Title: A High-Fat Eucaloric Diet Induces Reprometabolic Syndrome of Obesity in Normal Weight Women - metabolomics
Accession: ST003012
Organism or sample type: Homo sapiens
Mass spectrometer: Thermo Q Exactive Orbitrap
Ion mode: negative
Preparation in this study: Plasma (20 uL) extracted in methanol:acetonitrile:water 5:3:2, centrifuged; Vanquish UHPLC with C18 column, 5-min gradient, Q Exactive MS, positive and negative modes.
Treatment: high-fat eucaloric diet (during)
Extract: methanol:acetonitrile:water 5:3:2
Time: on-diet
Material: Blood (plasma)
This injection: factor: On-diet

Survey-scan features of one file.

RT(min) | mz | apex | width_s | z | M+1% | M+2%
3.80 | 590.337 | 4.8e4 | 4 | - | - | -
3.80 | 666.400 | 4.3e4 | 2 | - | - | -
3.80 | 856.511 | 3.9e4 | 1 | - | - | -
3.80 | 189.016 | 3.6e4 | 2 | - | - | -
3.80 | 624.353 | 2.9e4 | 2 | - | - | -
3.81 | 476.279 | 2.0e5 | 3 | 1 | 23 | -
3.81 | 155.990 | 2.0e5 | 2 | - | - | -
3.81 | 348.998 | 1.0e5 | 4 | - | - | -
3.81 | 170.006 | 5.8e4 | 2 | - | - | -
3.81 | 131.070 | 4.9e4 | 14 | - | - | -
3.81 | 348.001 | 2.9e5 | 3 | - | - | -
3.81 | 156.990 | 2.1e5 | 3 | - | - | -
3.81 | 115.039 | 1.9e5 | 27 | - | - | -
3.81 | 578.347 | 1.9e5 | 4 | - | - | -
3.81 | 142.974 | 1.5e5 | 4 | - | - | -
3.81 | 517.245 | 1.5e5 | 3 | 1 | 35 | -
3.81 | 172.997 | 1.4e5 | 4 | - | - | -
3.81 | 761.582 | 1.3e5 | 3 | 1 | 46 | -
3.81 | 552.331 | 9.8e4 | 4 | - | - | -
3.81 | 786.530 | 6.9e4 | 5 | 1 | 52 | -
3.81 | 810.531 | 5.7e4 | 3 | - | - | -
3.81 | 841.580 | 5.6e4 | 3 | - | - | -
3.81 | 115.002 | 5.4e4 | 9 | - | - | -
3.81 | 203.082 | 4.9e4 | 2 | - | - | -
3.81 | 160.024 | 4.0e4 | 2 | - | - | -
3.81 | 242.176 | 3.3e4 | 3 | - | - | -
3.81 | 65.371 | 3.3e4 | 2 | - | - | -
3.81 | 819.595 | 2.8e4 | 1 | - | - | -
3.82 | 347.003 | 3.1e5 | 3 | - | - | -
3.82 | 792.579 | 1.2e5 | 6 | 1 | 49 | -
3.82 | 478.295 | 8.9e4 | 4 | - | - | -
3.82 | 143.070 | 8.5e4 | 21 | - | - | -
3.82 | 198.931 | 8.1e4 | 8 | - | - | -
3.82 | 145.032 | 7.4e4 | 10 | - | - | -
3.82 | 209.004 | 6.4e4 | 3 | - | - | -
3.82 | 137.023 | 6.3e4 | 6 | - | - | -
3.82 | 241.092 | 6.3e4 | 4 | - | - | -
3.82 | 650.366 | 5.8e4 | 4 | - | - | -
3.82 | 138.970 | 4.9e4 | 5 | - | - | -
3.82 | 638.369 | 4.9e4 | 6 | - | - | -
3.82 | 114.948 | 4.3e4 | 5 | - | - | -
3.82 | 670.335 | 4.3e4 | 4 | - | - | -
3.82 | 528.310 | 4.2e4 | 4 | - | - | -
3.82 | 652.384 | 3.9e4 | 2 | - | - | -
3.82 | 92.727 | 3.8e4 | 2 | - | - | -
3.82 | 664.383 | 3.8e4 | 3 | - | - | -
3.83 | 156.944 | 1.3e5 | 6 | - | - | -
3.83 | 187.119 | 7.3e4 | 4 | - | - | -
3.83 | 217.046 | 6.2e4 | 4 | - | - | -
3.83 | 660.262 | 5.7e4 | 6 | - | - | -
3.83 | 116.936 | 3.6e4 | 2 | - | - | -
3.83 | 501.282 | 2.1e5 | 4 | - | - | -
3.83 | 299.099 | 2.1e5 | 13 | - | - | -
3.83 | 165.018 | 1.2e5 | 6 | - | - | -
3.83 | 640.293 | 5.8e4 | 6 | - | - | -
3.83 | 146.024 | 5.6e4 | 15 | - | - | -
3.83 | 519.261 | 4.9e4 | 1 | - | - | -
3.83 | 171.019 | 4.7e4 | 10 | - | - | -
3.83 | 288.948 | 4.3e4 | 8 | - | - | -
3.83 | 240.077 | 4.1e4 | 5 | - | - | -
3.83 | 171.077 | 4.1e4 | 27 | - | - | -
3.83 | 197.083 | 3.5e4 | 4 | - | - | -
3.83 | 162.019 | 3.4e4 | 10 | - | - | -
3.83 | 376.226 | 2.8e4 | 2 | - | - | -
3.84 | 131.081 | 2.0e5 | 9 | - | - | -
3.84 | 192.911 | 1.4e5 | 22 | - | - | -
3.84 | 344.006 | 1.3e5 | 7 | - | - | -
3.84 | 122.032 | 1.1e5 | 6 | - | - | -
3.84 | 130.964 | 6.5e4 | 15 | - | - | -
3.84 | 339.928 | 5.8e4 | 7 | - | - | -
3.84 | 114.055 | 5.2e4 | 4 | - | - | -
3.84 | 171.047 | 4.2e4 | 14 | - | - | -
3.84 | 88.039 | 9.9e4 | 3 | - | - | -
3.84 | 203.030 | 5.3e4 | 9 | - | - | -
3.84 | 171.138 | 4.7e4 | 28 | - | - | -
3.84 | 201.113 | 3.7e4 | 4 | - | - | -
3.85 | 145.061 | 1.0e5 | 5 | - | - | -
3.85 | 171.498 | 6.4e4 | 5 | - | - | -
3.85 | 241.144 | 5.8e4 | 7 | - | - | -
3.85 | 279.233 | 4.8e4 | 7 | - | - | -
3.85 | 502.285 | 3.5e4 | 3 | - | - | -
3.85 | 203.057 | 3.0e4 | 3 | - | - | -
3.85 | 157.086 | 7.1e4 | 13 | - | - | -
3.85 | 227.201 | 4.8e4 | 7 | - | - | -
3.85 | 305.198 | 3.7e4 | 4 | - | - | -
3.86 | 81.044 | 1.4e5 | 21 | - | - | -
3.86 | 171.102 | 9.1e4 | 9 | - | - | -
3.86 | 211.919 | 8.9e4 | 21 | - | - | -
3.86 | 201.957 | 7.2e4 | 7 | - | - | -
3.86 | 297.244 | 4.1e4 | 5 | - | - | -
3.87 | 271.941 | 2.5e5 | 14 | - | - | -
3.87 | 375.294 | 2.4e5 | 6 | 1 | 24 | -
3.87 | 281.249 | 1.7e5 | 5 | 1 | 22 | -
3.87 | 103.002 | 1.4e5 | 5 | - | - | -
3.87 | 233.867 | 1.1e5 | 7 | - | - | -
3.87 | 201.135 | 9.3e4 | 3 | - | - | -
3.87 | 142.943 | 8.4e4 | 9 | - | - | -
3.87 | 365.219 | 6.5e4 | 7 | - | - | -
3.87 | 136.990 | 6.4e4 | 25 | - | - | -
3.87 | 452.279 | 5.3e4 | 6 | - | - | -
3.87 | 100.924 | 4.5e4 | 18 | - | - | -
3.87 | 215.009 | 9.2e4 | 14 | - | - | -
3.87 | 238.969 | 6.7e4 | 9 | - | - | -
3.87 | 134.054 | 3.6e4 | 6 | - | - | -
3.88 | 260.902 | 3.9e4 | 15 | - | - | -
3.88 | 555.350 | 3.1e5 | 7 | 1 | 22 | -
3.88 | 176.970 | 1.6e5 | 21 | - | - | -
3.88 | 612.262 | 1.3e5 | 3 | 1 | 39 | -
3.88 | 232.869 | 1.3e5 | 7 | - | - | -
3.88 | 104.034 | 6.7e4 | 6 | - | - | -
3.88 | 608.319 | 6.6e4 | 7 | - | - | -
3.88 | 270.943 | 6.5e4 | 21 | - | - | -
3.88 | 622.334 | 5.5e4 | 6 | - | - | -
3.88 | 112.936 | 4.8e4 | 6 | - | - | -
3.88 | 311.896 | 4.2e4 | 7 | - | - | -
3.88 | 299.045 | 4.1e4 | 12 | - | - | -
3.88 | 240.161 | 3.8e4 | 2 | - | - | -
3.89 | 222.955 | 1.9e5 | 18 | - | - | -
3.89 | 219.851 | 1.1e5 | 15 | - | - | -
3.89 | 174.933 | 1.1e5 | 14 | - | - | -
3.89 | 130.086 | 1.1e5 | 6 | - | - | -
3.89 | 228.064 | 8.4e4 | 2 | - | - | -
3.89 | 325.912 | 7.5e4 | 9 | - | - | -
3.89 | 242.080 | 6.9e4 | 3 | - | - | -
3.89 | 116.070 | 6.8e4 | 6 | - | - | -
3.89 | 168.042 | 5.6e4 | 4 | - | - | -
3.89 | 242.176 | 3.6e4 | 3 | - | - | -
3.89 | 175.861 | 3.6e4 | 5 | - | - | -
3.89 | 213.935 | 3.5e4 | 15 | - | - | -
3.89 | 274.932 | 3.0e4 | 2 | - | - | -
3.89 | 304.980 | 3.0e4 | 4 | - | - | -
3.89 | 254.997 | 5.1e4 | 5 | - | - | -
3.91 | 258.940 | 3.3e4 | 6 | - | - | -
3.91 | 316.891 | 3.0e4 | 4 | - | - | -
3.92 | 232.925 | 2.1e5 | 14 | - | - | -
3.92 | 274.880 | 8.7e4 | 3 | - | - | -
3.92 | 98.971 | 5.9e4 | 7 | - | - | -
3.92 | 162.930 | 3.9e4 | 4 | - | - | -
3.92 | 206.944 | 2.4e5 | 18 | - | - | -
3.92 | 176.949 | 2.0e5 | 14 | - | - | -
3.92 | 276.874 | 7.4e4 | 2 | - | - | -
3.92 | 290.964 | 5.3e4 | 5 | - | - | -
3.92 | 292.892 | 5.0e4 | 15 | - | - | -
3.92 | 146.994 | 4.4e4 | 7 | - | - | -
3.92 | 240.982 | 4.3e4 | 7 | - | - | -
3.92 | 170.046 | 3.7e4 | 15 | - | - | -
3.92 | 176.057 | 3.5e4 | 2 | - | - | -
3.92 | 149.071 | 3.3e4 | 8 | - | - | -
3.92 | 96.044 | 3.2e4 | 3 | - | - | -
3.92 | 242.941 | 3.2e4 | 2 | - | - | -
3.93 | 118.923 | 2.5e5 | 9 | - | - | -
3.93 | 207.942 | 2.1e5 | 18 | - | - | -
3.93 | 234.920 | 1.5e5 | 12 | - | - | -
3.93 | 192.928 | 7.0e4 | 18 | - | - | -
3.93 | 290.894 | 5.1e4 | 10 | - | - | -
3.93 | 276.948 | 3.6e4 | 2 | - | - | -
3.93 | 118.943 | 3.5e4 | 12 | - | - | -
3.93 | 236.878 | 3.2e4 | 2 | - | - | -
3.93 | 164.071 | 3.0e4 | 3 | - | - | -
3.93 | 236.917 | 2.9e4 | 2 | - | - | -
3.93 | 224.953 | 2.8e4 | 2 | - | - | -
3.94 | 240.945 | 5.2e4 | 3 | - | - | -
3.94 | 224.094 | 3.1e4 | 5 | - | - | -
3.94 | 162.967 | 6.1e4 | 7 | - | - | -
3.95 | 272.883 | 1.8e5 | 11 | - | - | -
3.95 | 210.900 | 4.4e4 | 19 | - | - | -
3.95 | 208.940 | 8.6e4 | 16 | - | - | -
3.95 | 106.043 | 4.2e4 | 6 | - | - | -
3.95 | 255.100 | 3.6e4 | 10 | - | - | -
3.95 | 212.901 | 3.5e4 | 4 | - | - | -
3.95 | 239.105 | 3.2e4 | 6 | - | - | -
3.95 | 175.098 | 2.8e4 | 7 | - | - | -
3.96 | 163.952 | 1.8e5 | 18 | - | - | -
3.96 | 161.913 | 1.4e5 | 14 | - | - | -
3.96 | 193.926 | 7.2e4 | 13 | - | - | -
3.96 | 312.899 | 5.1e4 | 9 | - | - | -
3.96 | 148.918 | 3.5e4 | 13 | - | - | -
3.96 | 182.950 | 3.1e4 | 6 | - | - | -
3.96 | 90.932 | 2.9e4 | 4 | - | - | -
3.96 | 218.104 | 3.8e4 | 15 | - | - | -
3.97 | 189.975 | 3.1e4 | 2 | - | - | -
3.98 | 162.934 | 1.2e5 | 17 | - | - | -
3.98 | 275.881 | 1.2e5 | 18 | - | - | -
3.98 | 98.954 | 9.4e4 | 16 | - | - | -
3.98 | 310.902 | 6.9e4 | 13 | - | - | -
3.98 | 174.863 | 6.6e4 | 15 | - | - | -
3.98 | 147.920 | 4.9e4 | 17 | - | - | -
3.98 | 179.093 | 4.1e4 | 9 | - | - | -
3.98 | 227.105 | 4.0e4 | 5 | - | - | -
3.98 | 199.073 | 3.8e4 | 7 | - | - | -
3.98 | 194.057 | 3.4e4 | 3 | - | - | -
3.98 | 134.054 | 3.4e4 | 7 | - | - | -
3.98 | 195.088 | 3.2e4 | 3 | - | - | -
3.98 | 218.006 | 3.1e4 | 11 | - | - | -
3.98 | 187.073 | 3.1e4 | 7 | - | - | -
3.98 | 175.861 | 2.8e4 | 4 | - | - | -
3.98 | 119.961 | 2.8e4 | 6 | - | - | -
3.98 | 261.073 | 2.7e4 | 3 | - | - | -
3.98 | 94.040 | 9.4e4 | 17 | - | - | -
3.98 | 149.936 | 7.7e4 | 17 | - | - | -
